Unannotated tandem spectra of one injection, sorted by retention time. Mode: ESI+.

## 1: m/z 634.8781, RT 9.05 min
MZ | rel_int
89.9044 | 278
108.0826 | 295
115.9666 | 227
129.9834 | 261
158.9629 | 420
171.0970 | 221
182.9971 | 221
226.8674 | 227
226.9520 | 999
266.9610 | 346
281.1446 | 244
286.9343 | 233
294.8471 | 221
330.2784 | 250
408.3177 | 233
445.2771 | 261
523.3297 | 221
576.3470 | 272
583.3926 | 244
590.2923 | 227
591.4446 | 255
594.4633 | 284
596.4962 | 221
611.3283 | 221
631.4420 | 221
632.3621 | 227
632.3793 | 221
633.3699 | 238

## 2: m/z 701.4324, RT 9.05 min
MZ | rel_int
117.0882 | 141
124.0816 | 149
151.1451 | 128
157.1024 | 128
158.9625 | 521
174.0858 | 115
177.1030 | 130
181.0878 | 125
200.1446 | 117
226.9505 | 999
253.0273 | 112
291.9833 | 136
294.9299 | 123
296.9871 | 146
301.0621 | 123
325.0076 | 115
352.3157 | 125
357.8779 | 117
590.2998 | 269
631.3394 | 117
644.3345 | 151
645.3496 | 292
646.3667 | 206
646.5049 | 164
698.9491 | 128
699.2083 | 117
699.4947 | 196
701.4301 | 370

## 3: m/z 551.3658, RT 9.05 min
MZ | rel_int
106.0643 | 275
125.1369 | 290
129.9856 | 333
133.9618 | 369
143.0826 | 311
147.1176 | 376
193.1171 | 311
196.1744 | 297
243.0936 | 290
245.1024 | 405
258.9568 | 290
285.8464 | 290
298.3517 | 290
303.1309 | 319
342.7577 | 275
368.2806 | 290
385.1889 | 297
454.1917 | 355
471.4082 | 376
489.3147 | 297
508.3311 | 333
509.3766 | 507
510.3802 | 369
512.4094 | 297
533.6063 | 304
536.3777 | 311
549.1805 | 275
551.3721 | 999

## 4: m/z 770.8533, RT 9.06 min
MZ | rel_int
108.0794 | 137
122.0986 | 114
125.0590 | 114
150.8052 | 123
158.9622 | 352
199.1321 | 126
216.9326 | 134
218.8188 | 131
219.1778 | 592
220.1775 | 123
226.9497 | 999
265.9576 | 335
300.1649 | 117
305.1859 | 123
326.0706 | 120
329.1941 | 137
362.9461 | 220
363.0019 | 114
363.9275 | 154
366.9297 | 114
430.9153 | 131
481.8324 | 126
509.3347 | 142
524.8242 | 148
557.0727 | 123
624.5087 | 134
663.4775 | 117
760.1702 | 145

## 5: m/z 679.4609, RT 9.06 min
MZ | rel_int
133.0833 | 130
160.1128 | 128
183.0995 | 128
193.1586 | 155
211.1352 | 109
230.9236 | 115
252.8680 | 141
293.1714 | 141
363.1649 | 141
363.1935 | 163
399.1245 | 125
409.1687 | 125
434.8806 | 120
438.0491 | 117
439.2054 | 205
456.1985 | 125
495.2614 | 354
496.2616 | 197
511.2435 | 133
551.3235 | 232
552.3351 | 152
606.8828 | 112
607.3958 | 152
608.3881 | 186
623.4000 | 141
663.4344 | 112
677.4507 | 224
679.4555 | 999

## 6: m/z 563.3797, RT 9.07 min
MZ | rel_int
71.9107 | 110
97.0502 | 99
118.9367 | 83
123.0504 | 131
151.1522 | 121
158.9597 | 176
171.1879 | 106
185.1030 | 95
185.8838 | 89
209.1671 | 85
226.9471 | 167
227.9507 | 89
239.8611 | 89
253.8445 | 87
281.2911 | 93
307.1043 | 99
455.3710 | 83
464.2612 | 87
497.2933 | 87
519.3647 | 131
520.5870 | 85
521.3820 | 142
522.3649 | 135
546.3474 | 91
560.3093 | 95
561.3289 | 91
561.3936 | 400
563.3768 | 999

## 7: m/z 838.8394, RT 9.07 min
MZ | rel_int
90.1120 | 155
158.0891 | 132
200.9363 | 112
224.0429 | 129
226.9498 | 999
227.2810 | 118
227.9492 | 144
235.1008 | 121
237.0550 | 132
264.0935 | 129
265.9697 | 166
287.1902 | 112
301.1342 | 121
327.1960 | 129
362.9314 | 152
363.9234 | 115
383.8731 | 132
411.1837 | 146
427.2845 | 146
460.1618 | 115
509.3900 | 118
553.3763 | 126
556.8089 | 129
557.5235 | 135
619.4249 | 118
653.3898 | 118
795.5331 | 126
837.0595 | 126

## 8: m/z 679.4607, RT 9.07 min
MZ | rel_int
119.0822 | 234
132.8650 | 279
158.9788 | 273
217.1141 | 307
219.1483 | 240
226.9482 | 257
252.1318 | 257
267.1721 | 312
271.1460 | 279
281.0475 | 329
384.1429 | 273
410.9496 | 251
420.3434 | 324
430.7599 | 273
439.1990 | 514
495.2712 | 396
541.3299 | 240
551.3386 | 407
552.3338 | 279
568.3039 | 268
607.3929 | 324
631.4407 | 246
664.4493 | 251
676.4644 | 251
677.4716 | 307
677.5085 | 374
677.5164 | 407
679.4536 | 999

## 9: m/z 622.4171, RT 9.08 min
MZ | rel_int
132.9818 | 494
140.0748 | 482
158.9637 | 898
200.1387 | 449
200.9166 | 505
207.1712 | 438
229.1181 | 460
231.1320 | 561
301.1515 | 472
311.2847 | 584
398.1538 | 999
454.2026 | 718
454.2419 | 494
488.2668 | 516
510.3042 | 550
524.4041 | 494
527.6544 | 494
543.9588 | 472
553.3341 | 516
557.4713 | 460
566.3361 | 842
579.4946 | 460
583.4014 | 572
583.4660 | 494
584.4595 | 494
592.5762 | 472
619.4177 | 853
622.4167 | 595

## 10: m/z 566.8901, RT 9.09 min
MZ | rel_int
72.9474 | 173
96.0879 | 210
116.0823 | 173
123.0891 | 173
158.9581 | 228
162.9357 | 214
163.0450 | 219
184.9758 | 182
226.9501 | 999
227.9642 | 173
229.1916 | 246
259.9344 | 192
310.3053 | 187
371.1966 | 187
381.1211 | 187
385.1924 | 173
398.3899 | 196
435.8768 | 182
463.9569 | 205
497.3956 | 205
498.2660 | 178
525.4187 | 210
526.4097 | 265
563.3716 | 693
564.2923 | 246
564.3746 | 406
565.3376 | 201
565.3805 | 224

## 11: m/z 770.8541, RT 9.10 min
MZ | rel_int
45.9280 | 113
51.9746 | 147
109.0718 | 119
129.9888 | 127
130.1331 | 144
158.9634 | 658
159.1470 | 138
188.1402 | 164
203.1415 | 152
219.1713 | 999
226.9514 | 680
228.0379 | 119
240.1757 | 175
250.1195 | 192
252.8814 | 164
265.9698 | 141
294.9460 | 144
303.1652 | 231
305.1890 | 130
306.8971 | 141
310.7602 | 161
364.2995 | 124
422.2432 | 116
472.8089 | 152
511.5397 | 130
591.5399 | 150
613.4850 | 127
641.4684 | 119

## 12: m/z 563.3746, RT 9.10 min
MZ | rel_int
116.9567 | 199
122.0984 | 187
130.0808 | 211
144.9144 | 187
158.9503 | 199
158.9656 | 473
187.1478 | 207
215.0836 | 166
222.1048 | 207
226.9506 | 307
271.7495 | 207
281.1810 | 182
339.1703 | 199
355.1829 | 236
414.2569 | 166
438.7780 | 170
487.3789 | 182
518.3281 | 187
521.3821 | 195
523.3923 | 207
525.4303 | 344
527.3300 | 187
533.2885 | 166
561.3611 | 270
561.3956 | 182
561.4496 | 182
561.4826 | 166
563.3723 | 999

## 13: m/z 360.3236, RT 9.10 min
MZ | rel_int
128.1043 | 607
128.9573 | 635
183.1050 | 648
185.1058 | 756
198.0941 | 486
198.1249 | 540
203.9353 | 635
210.0662 | 351
214.1476 | 648
217.1054 | 391
221.0796 | 446
226.9541 | 391
234.1131 | 324
245.1240 | 472
249.0850 | 500
264.1810 | 216
271.1494 | 540
313.1964 | 472
325.9265 | 122
329.1937 | 472
342.7462 | 270
342.9821 | 459
358.2993 | 270
358.3559 | 999

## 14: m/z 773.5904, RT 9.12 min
MZ | rel_int
119.0823 | 264
135.1300 | 282
157.0998 | 325
158.9606 | 729
185.0410 | 300
203.1384 | 300
214.9729 | 288
215.1405 | 362
219.1740 | 447
220.1818 | 496
226.9525 | 999
233.8089 | 270
277.1175 | 288
296.8669 | 343
303.1862 | 282
357.2078 | 270
417.2522 | 349
424.8979 | 270
450.8002 | 313
476.3083 | 331
497.3293 | 270
509.3349 | 429
535.8843 | 294
573.3309 | 282
680.4360 | 337
764.3132 | 270
766.8796 | 264
771.4800 | 288

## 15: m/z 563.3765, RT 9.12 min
MZ | rel_int
117.0924 | 185
123.1101 | 163
137.1038 | 163
137.1318 | 185
155.0881 | 178
158.9605 | 318
226.9518 | 451
227.1133 | 170
254.2254 | 174
299.2964 | 159
325.1797 | 218
339.1595 | 148
341.2557 | 226
359.1516 | 144
365.2502 | 148
404.2915 | 166
444.1059 | 159
474.3252 | 144
498.2486 | 155
521.3580 | 263
523.3872 | 263
523.4405 | 259
526.4211 | 181
542.4238 | 155
561.3472 | 222
561.3878 | 240
561.7377 | 196
563.3763 | 999

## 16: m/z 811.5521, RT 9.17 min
MZ | rel_int
184.8838 | 206
215.9163 | 237
226.9610 | 237
248.2030 | 306
264.8575 | 281
306.8742 | 275
312.8618 | 256
344.1478 | 200
354.1969 | 212
355.1790 | 319
391.8736 | 231
397.2663 | 250
441.2955 | 200
455.1715 | 244
475.3787 | 306
487.3260 | 206
501.7908 | 200
510.1810 | 319
535.4647 | 287
536.7874 | 206
583.4062 | 231
583.5120 | 281
648.7733 | 225
662.7898 | 312
720.7705 | 244
793.6144 | 275
809.5293 | 244
811.5627 | 999

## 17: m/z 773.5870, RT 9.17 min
MZ | rel_int
123.0879 | 209
158.9607 | 186
163.1124 | 178
164.0835 | 195
204.8886 | 213
219.1709 | 999
220.1808 | 355
222.9064 | 195
223.0609 | 204
241.2441 | 209
296.8975 | 191
314.1093 | 195
345.9077 | 258
348.2214 | 240
442.3163 | 178
475.2485 | 178
489.8117 | 204
497.2889 | 200
539.8491 | 226
550.3745 | 191
565.3943 | 186
577.1254 | 204
656.0228 | 182
685.5799 | 226
733.3179 | 186
771.0239 | 186
771.4982 | 244
773.5769 | 777

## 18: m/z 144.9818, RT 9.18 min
MZ | rel_int
103.9526 | 849
105.9473 | 442
121.9639 | 999
123.9595 | 566
131.0571 | 442
131.9604 | 416
132.0656 | 327
133.9640 | 283

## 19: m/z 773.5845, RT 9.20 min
MZ | rel_int
155.1053 | 214
163.1071 | 214
184.8892 | 194
216.9236 | 245
219.1740 | 851
245.1302 | 250
247.1067 | 240
252.8750 | 214
262.0952 | 229
265.9697 | 229
305.1837 | 209
335.2849 | 224
345.1677 | 214
352.9133 | 204
397.2271 | 204
441.2788 | 214
449.8114 | 204
453.1779 | 214
473.2027 | 240
489.2260 | 214
497.3511 | 199
511.3476 | 306
554.4022 | 199
662.0988 | 224
688.6425 | 199
730.5448 | 204
744.8325 | 250
773.5733 | 999

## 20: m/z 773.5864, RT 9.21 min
MZ | rel_int
108.0722 | 282
138.9721 | 237
205.1651 | 256
219.1743 | 903
220.1775 | 269
221.1773 | 295
249.1289 | 263
293.1949 | 243
303.1719 | 282
306.8881 | 256
308.8928 | 237
314.1306 | 237
346.7893 | 243
395.2101 | 288
432.8196 | 301
433.8720 | 243
458.6773 | 237
465.4285 | 243
475.8041 | 288
509.3414 | 448
574.4938 | 250
627.4560 | 250
629.3320 | 269
634.7712 | 250
704.6546 | 327
733.0539 | 282
745.5931 | 250
773.5785 | 999

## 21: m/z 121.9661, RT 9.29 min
MZ | rel_int
93.0586 | 379
106.0638 | 999
107.0770 | 357
120.0833 | 328

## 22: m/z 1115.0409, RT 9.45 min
MZ | rel_int
147.0403 | 61
163.1187 | 91
165.0130 | 63
183.0293 | 69
188.9329 | 69
193.1198 | 59
194.0003 | 104
194.0327 | 999
195.0359 | 75
196.0313 | 410
197.0423 | 61
202.0072 | 63
206.0299 | 75
225.9838 | 73
226.1154 | 67
238.9128 | 57
431.9383 | 63
563.9852 | 57
597.8842 | 55
716.9661 | 81
767.6678 | 93
813.7812 | 73
820.6718 | 164
894.4689 | 97
943.9534 | 55
956.3526 | 89
972.7521 | 63
983.1218 | 71

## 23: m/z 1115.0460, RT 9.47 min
MZ | rel_int
137.9160 | 114
164.8928 | 82
176.0199 | 80
178.0205 | 98
192.0229 | 80
194.0338 | 999
195.0361 | 178
196.0336 | 888
197.0729 | 111
204.0249 | 106
211.9977 | 119
578.3025 | 95
747.9595 | 111
790.9760 | 90
803.7170 | 95
838.0104 | 148
849.4982 | 95
867.4539 | 98
872.7614 | 132
882.5495 | 98
922.0199 | 98
929.0303 | 167
933.1359 | 98
943.9941 | 101
945.3051 | 98
963.7776 | 90
972.8015 | 130
1111.0492 | 95

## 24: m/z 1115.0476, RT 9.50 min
MZ | rel_int
51.0119 | 120
119.1539 | 95
120.0878 | 83
124.0238 | 83
178.0257 | 156
192.0175 | 158
194.0332 | 999
195.0363 | 77
195.0912 | 99
195.1190 | 83
195.9512 | 70
196.0300 | 447
202.0127 | 86
204.0347 | 79
208.9426 | 92
565.8155 | 115
662.1851 | 74
704.9398 | 106
753.5707 | 115
757.5756 | 99
792.6333 | 68
841.4821 | 117
851.5118 | 92
889.0355 | 88
922.3685 | 92
956.4749 | 95
966.3554 | 83
1069.8467 | 92

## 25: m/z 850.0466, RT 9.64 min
MZ | rel_int
146.9966 | 166
169.0539 | 293
171.0993 | 276
210.9208 | 218
227.0019 | 155
236.9629 | 333
281.0373 | 230
309.6836 | 230
333.9084 | 224
429.9626 | 212
484.9822 | 218
500.9972 | 178
544.6642 | 235
574.1880 | 195
581.9500 | 149
596.7888 | 132
605.6661 | 166
654.1782 | 207
655.1101 | 258
665.8160 | 224
671.3484 | 276
675.9979 | 172
690.7066 | 155
724.0975 | 350
747.6647 | 212
788.9388 | 149
807.9974 | 999
808.9724 | 126

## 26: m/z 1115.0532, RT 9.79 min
MZ | rel_int
73.0528 | 95
86.9712 | 138
90.9794 | 116
125.9774 | 165
150.9955 | 113
163.9737 | 120
167.1288 | 110
174.0144 | 120
178.0335 | 107
192.0201 | 132
194.0321 | 999
195.0438 | 104
196.0321 | 303
204.0203 | 110
213.9930 | 98
504.6970 | 123
567.8242 | 116
639.9411 | 98
688.1038 | 95
751.6099 | 92
819.8608 | 98
849.0677 | 113
921.9688 | 95
922.0272 | 95
923.0327 | 150
924.7569 | 86
945.0099 | 156
1003.9359 | 138

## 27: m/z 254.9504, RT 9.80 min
MZ | rel_int
102.0140 | 345
115.9600 | 243
130.0262 | 271
130.9949 | 383
142.9181 | 420
149.9092 | 532
155.9690 | 420
165.8895 | 467
167.9120 | 719
168.9271 | 345
170.0777 | 308
183.9162 | 411
185.9252 | 327
191.9430 | 318
193.9058 | 336
195.9121 | 999
197.9091 | 336
201.9221 | 401
204.9341 | 373
208.9166 | 103
213.9291 | 299
216.9301 | 308
231.9254 | 458
234.9441 | 476
239.0817 | 308
252.9540 | 439

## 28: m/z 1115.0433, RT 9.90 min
MZ | rel_int
75.9145 | 164
85.0368 | 132
132.9797 | 110
148.1888 | 164
160.9750 | 146
192.0230 | 123
194.0334 | 999
194.1193 | 55
196.0345 | 807
198.1247 | 205
204.0034 | 173
204.0261 | 105
368.2876 | 173
530.8548 | 201
590.7507 | 123
629.9359 | 150
724.7404 | 82
757.1918 | 78
765.5782 | 173
806.0936 | 164
849.5089 | 119
902.6535 | 68
921.9631 | 55
930.6985 | 178
931.0203 | 178
943.9950 | 119
1033.8661 | 150
1094.3594 | 114

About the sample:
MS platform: maXis
Preparation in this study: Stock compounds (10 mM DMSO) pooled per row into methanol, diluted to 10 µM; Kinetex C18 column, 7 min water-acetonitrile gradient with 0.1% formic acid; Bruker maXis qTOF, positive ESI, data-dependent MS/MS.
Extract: methanol
Dose: 10 µM
Run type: standard
Title: NIH Pharmacologically Active Library
